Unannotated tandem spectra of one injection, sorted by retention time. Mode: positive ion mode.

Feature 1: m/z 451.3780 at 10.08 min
451.374 ... 100%
449.201 ... 13%
448.860 ... 6%
448.244 ... 6%
414.272 ... 11%
413.343 ... 8%
413.265 ... 9%
280.890 ... 5%
279.168 ... 6%
217.108 ... 9%
196.992 ... 6%
177.115 ... 7%
173.083 ... 6%
141.128 ... 6%

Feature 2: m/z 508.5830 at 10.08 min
508.580 ... 100%
506.568 ... 6%
497.821 ... 4%
492.498 ... 3%
487.823 ... 4%
468.207 ... 3%
465.133 ... 5%
458.930 ... 3%
452.841 ... 4%
441.281 ... 4%
424.909 ... 4%
423.224 ... 4%
418.240 ... 3%
417.251 ... 4%
414.783 ... 3%
363.197 ... 7%
359.285 ... 3%
359.187 ... 3%
357.281 ... 3%
315.180 ... 6%
284.292 ... 6%
271.317 ... 4%
256.301 ... 7%
254.286 ... 4%
227.088 ... 3%
226.947 ... 3%
168.105 ... 3%
112.050 ... 4%

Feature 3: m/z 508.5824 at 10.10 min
508.581 ... 100%
506.858 ... 4%
506.321 ... 4%
505.287 ... 4%
503.490 ... 4%
492.552 ... 2%
491.597 ... 3%
438.251 ... 4%
437.235 ... 6%
423.138 ... 3%
421.220 ... 4%
373.714 ... 4%
346.788 ... 3%
343.225 ... 4%
331.110 ... 4%
308.331 ... 3%
307.901 ... 4%
284.346 ... 3%
273.089 ... 4%
270.318 ... 8%
265.956 ... 3%
256.265 ... 3%
226.956 ... 3%
151.037 ... 4%
127.036 ... 4%
107.032 ... 3%

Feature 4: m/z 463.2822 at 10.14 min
461.187 ... 48%
455.758 ... 41%
441.339 ... 50%
435.463 ... 38%
430.904 ... 29%
424.334 ... 60%
423.313 ... 51%
412.059 ... 40%
395.902 ... 38%
393.217 ... 68%
389.207 ... 62%
378.972 ... 54%
373.709 ... 49%
349.688 ... 54%
348.108 ... 37%
337.160 ... 49%
328.071 ... 47%
325.750 ... 44%
322.135 ... 45%
305.276 ... 52%
291.223 ... 41%
285.272 ... 37%
271.076 ... 51%
226.951 ... 100%
158.956 ... 38%

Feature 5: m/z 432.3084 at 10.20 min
432.309 ... 100%
430.388 ... 4%
430.325 ... 3%
430.288 ... 3%
430.236 ... 4%
429.327 ... 4%
415.250 ... 6%
397.350 ... 3%
397.244 ... 3%
362.922 ... 5%
320.866 ... 5%
239.188 ... 3%
227.953 ... 3%
226.952 ... 43%
205.105 ... 3%
204.211 ... 3%
199.141 ... 2%
187.151 ... 2%
159.979 ... 3%
158.964 ... 9%
154.086 ... 6%
147.024 ... 2%
129.987 ... 2%
126.054 ... 7%
123.118 ... 2%
98.058 ... 5%
64.951 ... 2%
53.996 ... 3%

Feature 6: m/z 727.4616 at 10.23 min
727.457 ... 100%
725.463 ... 12%
685.424 ... 13%
681.510 ... 11%
658.907 ... 11%
592.823 ... 11%
554.882 ... 9%
525.836 ... 9%
524.820 ... 10%
495.360 ... 10%
466.319 ... 9%
462.309 ... 9%
433.286 ... 9%
417.223 ... 10%
373.299 ... 11%
337.113 ... 9%
331.168 ... 11%
318.222 ... 9%
301.834 ... 8%
291.183 ... 10%
271.080 ... 10%
252.870 ... 15%
246.120 ... 9%
235.160 ... 9%
204.106 ... 8%
158.963 ... 9%
132.983 ... 11%
103.077 ... 11%

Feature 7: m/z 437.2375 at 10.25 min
437.236 ... 100%
435.240 ... 3%
435.115 ... 10%
434.299 ... 6%
434.195 ... 9%
416.349 ... 5%
402.256 ... 7%
397.378 ... 5%
391.216 ... 5%
388.850 ... 5%
388.324 ... 6%
375.798 ... 6%
371.923 ... 6%
354.192 ... 5%
344.221 ... 5%
321.870 ... 6%
320.865 ... 9%
311.294 ... 5%
285.300 ... 6%
271.077 ... 5%
253.129 ... 6%
232.977 ... 5%
226.947 ... 6%
184.888 ... 9%
179.179 ... 5%
158.968 ... 7%

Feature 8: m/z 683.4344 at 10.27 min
683.436 ... 100%
680.475 ... 8%
678.864 ... 7%
672.883 ... 6%
614.349 ... 10%
613.336 ... 18%
611.351 ... 6%
545.183 ... 8%
542.347 ... 8%
498.795 ... 6%
452.292 ... 10%
396.248 ... 7%
390.240 ... 23%
389.782 ... 7%
381.131 ... 8%
367.233 ... 8%
327.863 ... 9%
322.987 ... 7%
299.095 ... 7%
284.300 ... 7%
267.176 ... 7%
226.945 ... 12%
179.166 ... 9%
178.069 ... 7%
171.120 ... 6%
165.120 ... 7%
159.112 ... 7%
103.075 ... 6%

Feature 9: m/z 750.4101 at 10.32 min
713.383 ... 3%
712.382 ... 16%
711.380 ... 49%
710.382 ... 45%
709.379 ... 100%
693.345 ... 3%

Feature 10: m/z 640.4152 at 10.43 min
640.407 ... 100%
638.702 ... 12%
638.465 ... 14%
637.523 ... 13%
637.462 ... 13%
603.420 ... 15%
569.315 ... 21%
547.360 ... 14%
508.133 ... 15%
432.935 ... 13%
424.286 ... 13%
419.218 ... 13%
411.297 ... 12%
401.950 ... 16%
358.212 ... 16%
308.901 ... 13%
284.268 ... 16%
283.261 ... 31%
282.323 ... 13%
264.275 ... 13%
255.233 ... 22%
255.166 ... 15%
226.955 ... 32%
225.125 ... 13%
200.114 ... 13%
157.080 ... 13%
151.148 ... 16%
122.103 ... 14%

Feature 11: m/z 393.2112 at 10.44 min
393.210 ... 100%
391.289 ... 8%
391.199 ... 8%
391.173 ... 13%
390.882 ... 6%
390.319 ... 6%
390.181 ... 5%
389.255 ... 6%
376.231 ... 6%
370.681 ... 7%
344.206 ... 7%
327.927 ... 7%
313.169 ... 7%
280.866 ... 7%
226.962 ... 7%
195.108 ... 7%
167.031 ... 8%
158.959 ... 6%
140.000 ... 6%
90.981 ... 7%

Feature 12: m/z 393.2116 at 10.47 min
393.209 ... 100%
391.291 ... 6%
390.249 ... 7%
344.191 ... 8%
342.233 ... 7%
275.287 ... 8%
254.873 ... 7%
204.086 ... 7%
185.891 ... 5%
158.962 ... 8%
150.029 ... 11%
148.109 ... 8%

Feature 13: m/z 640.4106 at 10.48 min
640.415 ... 100%
638.674 ... 30%
638.519 ... 24%
638.423 ... 43%
637.368 ... 23%
637.293 ... 28%
624.406 ... 28%
573.411 ... 25%
569.310 ... 32%
562.842 ... 23%
556.777 ... 24%
554.862 ... 25%
517.361 ... 36%
507.056 ... 26%
484.509 ... 24%
401.933 ... 22%
311.916 ... 23%
300.970 ... 25%
296.906 ... 22%
286.302 ... 30%
255.232 ... 30%
243.116 ... 29%
234.081 ... 36%
227.952 ... 24%
226.948 ... 44%
197.977 ... 21%
183.098 ... 31%
151.055 ... 30%

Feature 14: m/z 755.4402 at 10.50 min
753.472 ... 3%
753.414 ... 5%
752.403 ... 4%
751.409 ... 3%
714.378 ... 4%
713.385 ... 17%
712.384 ... 63%
711.381 ... 100%
710.384 ... 46%
709.382 ... 2%

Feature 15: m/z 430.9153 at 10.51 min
429.324 ... 17%
429.282 ... 24%
429.178 ... 8%
428.671 ... 6%
428.226 ... 9%
428.185 ... 6%
416.256 ... 5%
415.259 ... 14%
397.735 ... 6%
391.304 ... 7%
383.118 ... 6%
372.284 ... 7%
365.138 ... 6%
362.929 ... 11%
341.182 ... 5%
320.867 ... 8%
312.240 ... 5%
311.295 ... 6%
303.065 ... 7%
252.879 ... 5%
251.192 ... 6%
227.959 ... 12%
226.952 ... 100%
187.157 ... 6%
167.971 ... 6%
161.139 ... 5%
158.963 ... 38%
93.953 ... 5%

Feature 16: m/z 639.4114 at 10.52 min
639.408 ... 100%
637.462 ... 12%
637.383 ... 14%
635.456 ... 11%
611.297 ... 8%
606.406 ... 9%
591.283 ... 9%
572.426 ... 9%
570.317 ... 8%
553.309 ... 8%
536.223 ... 8%
505.216 ... 8%
469.924 ... 9%
430.949 ... 9%
391.193 ... 9%
374.816 ... 7%
362.928 ... 7%
336.923 ... 10%
306.137 ... 10%
283.257 ... 7%
226.951 ... 12%
200.148 ... 8%
194.131 ... 9%
185.115 ... 10%
160.075 ... 7%
158.019 ... 9%
130.162 ... 9%
108.081 ... 8%

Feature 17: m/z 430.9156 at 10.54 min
429.385 ... 9%
429.315 ... 10%
429.212 ... 6%
428.317 ... 6%
428.230 ... 5%
416.263 ... 13%
415.303 ... 6%
392.103 ... 5%
391.351 ... 5%
383.161 ... 5%
365.106 ... 5%
327.128 ... 5%
320.856 ... 6%
311.330 ... 6%
295.081 ... 6%
287.969 ... 6%
287.139 ... 6%
264.139 ... 7%
259.082 ... 6%
227.957 ... 5%
227.031 ... 6%
226.950 ... 100%
188.059 ... 6%
182.896 ... 6%
167.031 ... 5%
158.966 ... 23%
147.121 ... 7%
138.081 ... 9%

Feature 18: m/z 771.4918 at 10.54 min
771.488 ... 100%
769.471 ... 8%
746.759 ... 11%
742.984 ... 11%
710.483 ... 8%
702.859 ... 18%
634.874 ... 13%
616.388 ... 12%
604.476 ... 11%
566.894 ... 10%
533.857 ... 17%
511.827 ... 8%
510.338 ... 8%
498.903 ... 20%
491.324 ... 8%
430.912 ... 22%
410.228 ... 9%
362.920 ... 25%
322.122 ... 9%
285.953 ... 8%
270.145 ... 9%
249.174 ... 8%
239.090 ... 8%
226.953 ... 54%
217.105 ... 8%
158.963 ... 28%
157.102 ... 11%
129.987 ... 8%

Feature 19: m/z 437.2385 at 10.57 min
437.235 ... 100%
435.336 ... 5%
435.265 ... 6%
435.212 ... 6%
434.725 ... 8%
433.796 ... 8%
429.768 ... 7%
417.804 ... 7%
406.379 ... 6%
378.465 ... 9%
375.262 ... 7%
371.237 ... 6%
371.159 ... 4%
368.698 ... 6%
367.969 ... 8%
342.808 ... 7%
322.858 ... 4%
320.861 ... 10%
311.196 ... 7%
303.160 ... 7%
301.174 ... 5%
301.136 ... 8%
299.081 ... 6%
252.877 ... 5%
242.291 ... 7%
149.024 ... 10%

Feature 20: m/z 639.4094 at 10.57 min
639.408 ... 100%
637.548 ... 8%
636.390 ... 9%
623.581 ... 8%
607.503 ... 8%
574.270 ... 9%
569.315 ... 16%
568.319 ... 9%
567.313 ... 8%
564.421 ... 8%
547.811 ... 10%
507.311 ... 9%
439.164 ... 8%
430.915 ... 11%
399.205 ... 8%
391.197 ... 8%
364.929 ... 8%
337.804 ... 9%
302.183 ... 9%
300.963 ... 9%
297.167 ... 11%
283.262 ... 14%
276.216 ... 8%
232.974 ... 9%
227.952 ... 9%
197.966 ... 10%
158.967 ... 8%
130.990 ... 8%

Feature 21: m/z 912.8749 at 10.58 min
909.580 ... 6%
908.649 ... 7%
895.701 ... 6%
847.477 ... 6%
767.536 ... 6%
749.246 ... 6%
741.855 ... 6%
702.868 ... 10%
676.868 ... 5%
622.721 ... 5%
537.920 ... 5%
522.326 ... 6%
516.918 ... 7%
510.603 ... 6%
496.573 ... 13%
495.567 ... 54%
494.561 ... 100%
466.555 ... 6%
441.296 ... 10%
430.912 ... 10%
366.924 ... 5%
362.923 ... 12%
345.907 ... 6%
301.989 ... 5%
294.941 ... 5%
270.144 ... 6%
265.969 ... 8%
226.953 ... 14%

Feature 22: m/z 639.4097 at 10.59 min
639.408 ... 100%
637.498 ... 8%
637.440 ... 11%
637.397 ... 15%
635.449 ... 8%
620.685 ... 9%
608.361 ... 10%
570.360 ... 9%
570.319 ... 15%
569.310 ... 16%
553.320 ... 8%
511.402 ... 9%
504.924 ... 11%
437.163 ... 8%
432.267 ... 8%
430.923 ... 8%
336.923 ... 8%
306.282 ... 9%
256.241 ... 11%
255.076 ... 9%
228.948 ... 8%
226.949 ... 15%
205.142 ... 8%
200.947 ... 9%
197.976 ... 10%
158.964 ... 10%
137.130 ... 9%
108.079 ... 10%

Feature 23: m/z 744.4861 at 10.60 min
744.486 ... 20%
742.539 ... 6%
741.517 ... 11%
740.493 ... 6%
710.377 ... 8%
709.472 ... 8%
709.381 ... 100%
706.962 ... 6%
693.341 ... 7%
569.371 ... 6%
563.342 ... 5%
502.869 ... 5%
476.307 ... 5%
469.916 ... 8%
401.929 ... 5%
398.237 ... 8%
366.142 ... 5%
325.201 ... 6%
325.062 ... 5%
306.896 ... 5%
301.170 ... 10%
252.872 ... 9%
229.825 ... 6%
226.946 ... 11%
216.152 ... 6%
202.116 ... 9%
200.964 ... 5%
158.961 ... 5%

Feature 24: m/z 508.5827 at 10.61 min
508.579 ... 100%
506.311 ... 3%
505.313 ... 3%
505.184 ... 3%
464.262 ... 3%
442.347 ... 3%
442.307 ... 6%
441.296 ... 25%
439.226 ... 3%
437.234 ... 4%
419.029 ... 3%
355.429 ... 3%
318.797 ... 2%
306.896 ... 4%
284.331 ... 3%
270.309 ... 3%
263.127 ... 4%
257.297 ... 3%
256.301 ... 3%
256.254 ... 3%
254.289 ... 4%
242.294 ... 3%
241.180 ... 2%
232.136 ... 4%
216.923 ... 3%
200.948 ... 3%
163.143 ... 3%
148.927 ... 3%

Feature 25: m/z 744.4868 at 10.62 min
744.481 ... 23%
742.526 ... 9%
741.571 ... 7%
741.526 ... 8%
741.474 ... 16%
728.482 ... 6%
726.464 ... 6%
709.378 ... 100%
679.490 ... 5%
655.492 ... 10%
551.370 ... 5%
469.922 ... 6%
449.306 ... 6%
431.779 ... 6%
398.234 ... 7%
383.917 ... 6%
311.217 ... 5%
302.197 ... 5%
301.184 ... 8%
269.127 ... 5%
240.112 ... 5%
226.950 ... 10%
207.137 ... 7%
202.124 ... 6%
176.797 ... 5%
176.022 ... 6%
158.960 ... 10%
135.001 ... 5%

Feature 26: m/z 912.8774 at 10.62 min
860.264 ... 4%
842.125 ... 4%
691.778 ... 5%
642.432 ... 5%
623.908 ... 5%
592.817 ... 6%
577.369 ... 7%
558.111 ... 4%
540.891 ... 6%
524.848 ... 4%
515.891 ... 5%
500.937 ... 5%
496.575 ... 11%
495.568 ... 43%
494.562 ... 100%
472.896 ... 5%
469.365 ... 5%
441.331 ... 5%
424.301 ... 5%
362.944 ... 7%
316.711 ... 5%
266.967 ... 5%
227.952 ... 4%
226.950 ... 17%
192.104 ... 4%
178.069 ... 4%
159.099 ... 6%
158.965 ... 6%

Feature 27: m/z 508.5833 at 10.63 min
508.581 ... 100%
506.396 ... 2%
506.307 ... 3%
505.596 ... 2%
492.326 ... 2%
469.365 ... 3%
459.220 ... 2%
442.299 ... 5%
441.371 ... 2%
441.298 ... 18%
439.280 ... 2%
437.234 ... 3%
416.662 ... 2%
383.231 ... 2%
374.884 ... 2%
341.818 ... 2%
317.119 ... 2%
306.898 ... 2%
301.972 ... 2%
292.220 ... 2%
284.329 ... 2%
269.879 ... 2%
265.954 ... 2%
244.085 ... 2%
226.951 ... 3%
197.230 ... 2%
162.984 ... 2%
94.065 ... 2%

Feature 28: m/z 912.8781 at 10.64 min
910.150 ... 4%
909.580 ... 4%
708.998 ... 4%
655.430 ... 4%
628.396 ... 4%
540.758 ... 4%
528.915 ... 4%
498.903 ... 8%
498.716 ... 4%
496.569 ... 17%
495.568 ... 39%
494.669 ... 5%
494.565 ... 100%
454.490 ... 5%
441.297 ... 5%
438.526 ... 5%
389.192 ... 4%
342.204 ... 4%
325.212 ... 4%
325.065 ... 4%
303.167 ... 4%
281.932 ... 4%
243.930 ... 4%
226.951 ... 15%
225.155 ... 4%
200.951 ... 7%
157.102 ... 5%
90.977 ... 5%

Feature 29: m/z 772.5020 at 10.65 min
770.847 ... 18%
713.972 ... 18%
666.470 ... 25%
634.879 ... 33%
582.349 ... 20%
573.355 ... 19%
567.890 ... 21%
566.880 ... 35%
563.580 ... 21%
498.899 ... 41%
481.339 ... 25%
442.294 ... 29%
430.910 ... 44%
430.057 ... 20%
395.254 ... 20%
372.181 ... 17%
363.925 ... 26%
362.927 ... 37%
355.241 ... 19%
355.189 ... 20%
247.890 ... 18%
226.950 ... 100%
221.923 ... 19%
219.154 ... 18%
169.048 ... 20%
158.967 ... 27%
132.995 ... 19%
129.994 ... 21%

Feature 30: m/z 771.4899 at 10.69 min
771.485 ... 100%
768.541 ... 10%
768.004 ... 9%
760.675 ... 9%
759.012 ... 8%
702.855 ... 12%
636.886 ... 8%
634.870 ... 13%
604.402 ... 10%
596.394 ... 8%
566.885 ... 9%
561.389 ... 8%
520.362 ... 9%
498.901 ... 33%
457.831 ... 9%
430.913 ... 20%
364.894 ... 9%
362.929 ... 18%
287.955 ... 8%
281.844 ... 10%
266.080 ... 8%
227.956 ... 8%
226.951 ... 71%
200.953 ... 8%
185.890 ... 10%
158.963 ... 18%
141.060 ... 9%
132.995 ... 8%

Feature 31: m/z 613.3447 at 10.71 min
613.341 ... 100%
611.504 ... 12%
611.435 ... 11%
611.397 ... 11%
611.333 ... 20%
610.894 ... 11%
610.448 ... 9%
608.535 ... 11%
587.684 ... 13%
548.371 ... 9%
497.858 ... 11%
490.302 ... 9%
446.885 ... 9%
441.307 ... 10%
431.937 ... 11%
422.267 ... 11%
367.283 ... 9%
350.878 ... 10%
327.222 ... 10%
303.157 ... 11%
281.207 ... 10%
253.877 ... 9%
240.168 ... 9%
226.944 ... 19%
203.064 ... 9%
192.077 ... 10%
158.961 ... 10%
135.004 ... 10%

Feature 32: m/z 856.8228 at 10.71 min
854.590 ... 4%
811.534 ... 3%
693.425 ... 4%
689.437 ... 4%
599.067 ... 3%
581.980 ... 3%
519.905 ... 3%
482.327 ... 5%
443.314 ... 3%
442.299 ... 13%
441.297 ... 100%
440.505 ... 4%
440.450 ... 3%
439.507 ... 19%
439.280 ... 3%
438.506 ... 42%
430.912 ... 5%
385.260 ... 4%
362.919 ... 5%
338.152 ... 5%
317.261 ... 3%
315.159 ... 3%
310.197 ... 4%
272.170 ... 3%
227.968 ... 3%
226.950 ... 24%
187.105 ... 3%
166.129 ... 3%

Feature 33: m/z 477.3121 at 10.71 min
477.314 ... 100%
475.411 ... 35%
475.367 ... 35%
475.246 ... 32%
459.276 ... 48%
437.294 ... 40%
409.175 ... 28%
333.168 ... 36%
314.153 ... 43%
305.149 ... 37%
293.248 ... 34%
269.200 ... 36%
256.302 ... 44%
254.144 ... 61%
243.948 ... 36%
238.054 ... 42%
223.063 ... 35%
222.140 ... 42%
196.995 ... 49%
184.888 ... 54%
184.104 ... 47%
158.961 ... 55%

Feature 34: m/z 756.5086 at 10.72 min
754.496 ... 3%
754.412 ... 3%
753.402 ... 6%
752.396 ... 8%
722.470 ... 4%
714.390 ... 6%
713.384 ... 34%
712.532 ... 5%
712.383 ... 96%
711.381 ... 100%
710.383 ... 3%
702.479 ... 3%
696.367 ... 5%
678.946 ... 3%
672.434 ... 3%
618.993 ... 4%
554.901 ... 3%
540.375 ... 4%
468.824 ... 4%
444.226 ... 3%
337.105 ... 4%
335.745 ... 3%
335.187 ... 4%
284.904 ... 4%
226.949 ... 8%
173.120 ... 3%
158.967 ... 3%
94.069 ... 4%

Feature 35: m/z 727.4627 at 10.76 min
727.456 ... 100%
725.663 ... 7%
725.525 ... 9%
725.377 ... 11%
724.621 ... 8%
723.498 ... 8%
723.343 ... 7%
706.448 ... 7%
701.869 ... 7%
686.437 ... 10%
685.428 ... 22%
657.363 ... 9%
592.818 ... 17%
562.363 ... 7%
537.673 ... 7%
524.828 ... 17%
493.269 ... 7%
456.842 ... 11%
405.255 ... 7%
389.854 ... 9%
388.833 ... 9%
387.915 ... 7%
379.906 ... 7%
320.866 ... 11%
292.109 ... 7%
267.155 ... 7%
226.950 ... 12%
139.118 ... 7%

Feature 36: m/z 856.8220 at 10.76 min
814.764 ... 5%
770.850 ... 7%
763.782 ... 5%
757.996 ... 6%
679.478 ... 6%
598.844 ... 5%
545.133 ... 5%
526.334 ... 5%
524.814 ... 5%
495.566 ... 11%
478.925 ... 5%
469.921 ... 6%
447.899 ... 6%
442.298 ... 27%
441.294 ... 100%
439.507 ... 40%
438.500 ... 70%
435.882 ... 7%
412.353 ... 6%
385.880 ... 5%
345.905 ... 7%
280.902 ... 5%
265.962 ... 5%
242.948 ... 6%
229.176 ... 5%
226.949 ... 19%
202.077 ... 6%
158.966 ... 6%

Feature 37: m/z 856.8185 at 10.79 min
854.587 ... 13%
853.648 ... 15%
853.598 ... 10%
787.791 ... 9%
584.862 ... 9%
582.857 ... 8%
507.297 ... 10%
500.662 ... 9%
482.318 ... 8%
469.926 ... 8%
446.917 ... 8%
443.303 ... 12%
442.300 ... 17%
441.296 ... 100%
440.512 ... 9%
439.504 ... 20%
439.278 ... 9%
438.498 ... 93%
423.686 ... 9%
308.900 ... 10%
295.203 ... 9%
271.250 ... 9%
265.961 ... 8%
245.124 ... 8%
226.951 ... 23%
158.967 ... 9%
152.142 ... 10%
147.077 ... 8%

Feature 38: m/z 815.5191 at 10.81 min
815.510 ... 100%
812.542 ... 9%
795.551 ... 9%
783.801 ... 11%
752.504 ... 10%
707.479 ... 10%
666.790 ... 9%
617.924 ... 10%
560.358 ... 8%
494.577 ... 8%
456.843 ... 9%
455.314 ... 9%
446.213 ... 14%
430.913 ... 13%
401.931 ... 11%
382.909 ... 8%
332.213 ... 10%
325.084 ... 9%
300.163 ... 8%
293.174 ... 10%
279.292 ... 11%
272.084 ... 11%
265.959 ... 13%
226.953 ... 17%
198.978 ... 10%
137.040 ... 9%
108.009 ... 10%
90.975 ... 8%

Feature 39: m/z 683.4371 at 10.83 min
683.436 ... 100%
681.508 ... 6%
681.395 ... 7%
680.843 ... 6%
680.434 ... 5%
679.478 ... 7%
663.460 ... 6%
651.447 ... 6%
597.151 ... 5%
495.344 ... 5%
495.256 ... 8%
469.934 ... 6%
428.166 ... 5%
392.252 ... 10%
390.245 ... 16%
389.232 ... 6%
388.232 ... 11%
375.939 ... 5%
362.924 ... 10%
264.053 ... 6%
263.125 ... 6%
251.161 ... 5%
231.092 ... 5%
227.956 ... 5%
226.953 ... 12%
184.112 ... 5%
158.966 ... 8%
93.074 ... 5%

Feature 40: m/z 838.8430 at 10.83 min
835.606 ... 15%
771.489 ... 18%
770.859 ... 17%
723.487 ... 10%
702.863 ... 29%
694.449 ... 10%
634.871 ... 27%
591.392 ... 9%
569.378 ... 10%
567.017 ... 9%
566.895 ... 27%
556.371 ... 9%
541.830 ... 9%
503.050 ... 9%
501.177 ... 8%
498.899 ... 15%
489.334 ... 9%
471.985 ... 8%
447.307 ... 10%
430.912 ... 24%
421.226 ... 9%
420.357 ... 9%
270.980 ... 8%
259.169 ... 8%
242.922 ... 9%
226.951 ... 100%
158.964 ... 24%
147.102 ... 12%

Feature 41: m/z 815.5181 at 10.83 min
815.515 ... 100%
813.481 ... 9%
811.740 ... 10%
788.741 ... 11%
772.250 ... 12%
693.458 ... 10%
677.881 ... 9%
627.411 ... 10%
512.946 ... 11%
439.771 ... 11%
417.977 ... 10%
394.299 ... 9%
388.851 ... 15%
383.128 ... 9%
323.711 ... 11%
315.885 ... 13%
294.939 ... 10%
294.112 ... 9%
238.912 ... 10%
226.950 ... 35%
211.089 ... 9%
184.094 ... 9%
175.135 ... 10%
158.965 ... 11%
157.108 ... 11%
150.132 ... 9%
135.007 ... 12%
115.077 ... 11%

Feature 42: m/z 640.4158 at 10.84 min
640.414 ... 100%
638.612 ... 23%
638.467 ... 11%
637.455 ... 10%
636.879 ... 11%
593.610 ... 10%
583.423 ... 10%
570.977 ... 10%
523.389 ... 13%
508.367 ... 10%
507.780 ... 12%
471.791 ... 13%
459.824 ... 11%
458.280 ... 11%
453.508 ... 13%
392.925 ... 14%
388.852 ... 10%
315.160 ... 10%
310.829 ... 12%
302.177 ... 11%
288.159 ... 11%
284.968 ... 11%
265.972 ... 18%
243.148 ... 12%
226.945 ... 24%
219.962 ... 12%
158.962 ... 11%
151.116 ... 12%

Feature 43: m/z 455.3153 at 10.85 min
455.312 ... 100%
453.797 ... 3%
453.320 ... 6%
453.217 ... 6%
452.226 ... 2%
437.490 ... 5%
414.330 ... 3%
414.273 ... 3%
413.280 ... 3%
373.203 ... 3%
332.068 ... 3%
322.977 ... 3%
320.870 ... 3%
315.171 ... 3%
257.096 ... 3%
255.297 ... 2%
254.284 ... 3%
235.869 ... 2%
226.285 ... 3%
226.248 ... 4%
225.003 ... 3%
182.893 ... 4%
133.965 ... 4%

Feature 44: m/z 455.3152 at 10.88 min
455.312 ... 100%
453.373 ... 1%
453.276 ... 2%
453.217 ... 1%
442.432 ... 1%
441.305 ... 2%
436.487 ... 3%
431.114 ... 1%
419.266 ... 2%
388.843 ... 1%
376.189 ... 1%
372.169 ... 1%
371.156 ... 1%
331.111 ... 1%
320.856 ... 3%
289.093 ... 1%
265.954 ... 1%
257.090 ... 1%
252.865 ... 2%
246.804 ... 1%
244.826 ... 1%
230.248 ... 1%
226.951 ... 1%
226.253 ... 1%
220.943 ... 2%
216.922 ... 1%
182.963 ... 1%
159.067 ... 1%

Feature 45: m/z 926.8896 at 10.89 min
859.512 ... 6%
805.534 ... 5%
795.527 ... 4%
701.461 ... 4%
640.785 ... 4%
540.990 ... 4%
539.352 ... 4%
538.779 ... 4%
509.572 ... 7%
508.582 ... 18%
506.295 ... 5%
498.903 ... 4%
496.579 ... 7%
495.675 ... 4%
495.566 ... 40%
494.566 ... 100%
464.507 ... 4%
460.868 ... 4%
449.219 ... 5%
446.227 ... 12%
420.902 ... 5%
414.163 ... 5%
368.775 ... 4%
353.219 ... 5%
265.959 ... 5%
226.952 ... 21%
218.915 ... 5%
200.962 ... 5%

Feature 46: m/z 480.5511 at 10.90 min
480.549 ... 100%
478.318 ... 7%
477.308 ... 7%
475.286 ... 3%
474.807 ... 3%
449.396 ... 3%
443.265 ... 3%
442.297 ... 6%
441.295 ... 38%
434.348 ... 3%
414.285 ... 4%
412.852 ... 4%
411.720 ... 3%
409.253 ... 5%
373.218 ... 4%
307.221 ... 3%
268.305 ... 5%
257.077 ... 4%
256.949 ... 4%
255.166 ... 4%
243.939 ... 4%
229.274 ... 4%
226.962 ... 4%
210.127 ... 3%
197.129 ... 4%
158.964 ... 4%
149.026 ... 9%
141.166 ... 5%

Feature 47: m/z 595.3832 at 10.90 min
595.381 ... 100%
593.368 ... 6%
592.808 ... 6%
592.629 ... 7%
591.883 ... 7%
579.629 ... 6%
564.350 ... 6%
558.465 ... 6%
550.455 ... 6%
527.293 ... 6%
526.299 ... 9%
510.280 ... 6%
509.266 ... 8%
467.299 ... 7%
388.850 ... 10%
362.935 ... 10%
346.933 ... 9%
324.326 ... 8%
322.293 ... 7%
320.860 ... 9%
311.685 ... 7%
311.305 ... 6%
291.947 ... 6%
226.955 ... 9%
226.114 ... 7%
184.889 ... 6%
176.977 ... 6%
174.085 ... 6%

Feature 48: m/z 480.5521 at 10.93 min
480.549 ... 100%
478.491 ... 8%
478.327 ... 5%
478.276 ... 7%
478.166 ... 4%
477.490 ... 4%
477.291 ... 10%
464.517 ... 4%
442.298 ... 14%
441.292 ... 26%
437.400 ... 4%
434.335 ... 4%
397.126 ... 5%
394.430 ... 4%
393.754 ... 5%
393.194 ... 4%
337.181 ... 4%
304.779 ... 4%
298.189 ... 4%
267.171 ... 5%
256.256 ... 3%
222.094 ... 5%
197.078 ... 4%
188.097 ... 4%
187.020 ... 4%
168.047 ... 4%
149.033 ... 5%
127.148 ... 4%

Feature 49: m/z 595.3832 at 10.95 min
595.380 ... 100%
593.424 ... 15%
592.882 ... 10%
592.659 ... 9%
592.590 ... 11%
592.495 ... 10%
525.282 ... 19%
509.283 ... 18%
509.251 ... 11%
492.551 ... 9%
483.425 ... 9%
456.835 ... 10%
392.085 ... 12%
381.427 ... 9%
346.801 ... 9%
320.859 ... 17%
313.277 ... 12%
281.005 ... 9%
265.975 ... 9%
255.282 ... 9%
252.872 ... 14%
250.128 ... 9%
243.124 ... 12%
226.950 ... 34%
189.083 ... 12%
184.889 ... 15%
148.002 ... 10%
132.992 ... 10%

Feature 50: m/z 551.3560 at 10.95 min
551.351 ... 100%
548.597 ... 9%
548.452 ... 9%
534.539 ... 10%
503.224 ... 9%
488.458 ... 9%
482.257 ... 15%
481.301 ... 14%
481.255 ... 25%
479.290 ... 10%
466.256 ... 9%
465.250 ... 11%
414.863 ... 10%
412.749 ... 9%
398.881 ... 9%
340.345 ... 10%
338.128 ... 9%
281.947 ... 12%
265.962 ... 10%
254.280 ... 10%
242.250 ... 9%
226.949 ... 9%
169.081 ... 10%
155.072 ... 12%
144.144 ... 10%
127.064 ... 10%
122.094 ... 10%
99.027 ... 9%

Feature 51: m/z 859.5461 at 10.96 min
859.541 ... 100%
856.657 ... 14%
855.853 ... 10%
855.586 ... 10%
833.290 ... 13%
809.024 ... 10%
490.858 ... 11%
464.202 ... 13%
455.290 ... 12%
443.321 ... 13%
441.295 ... 29%
441.249 ... 10%
440.519 ... 16%
439.503 ... 21%
439.257 ... 10%
438.501 ... 54%
437.184 ... 13%
430.907 ... 14%
427.289 ... 13%
421.382 ... 10%
310.233 ... 10%
288.112 ... 10%
257.072 ... 11%
250.882 ... 12%
243.919 ... 11%
226.949 ... 26%
209.886 ... 12%
158.963 ... 10%

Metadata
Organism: Cyanobacteria
Acquired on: maXis
Preparation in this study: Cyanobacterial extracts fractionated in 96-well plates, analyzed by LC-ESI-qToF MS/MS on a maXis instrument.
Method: LC-ESI-qToF MS/MS, maXis
Dataset: Cyanobacteria
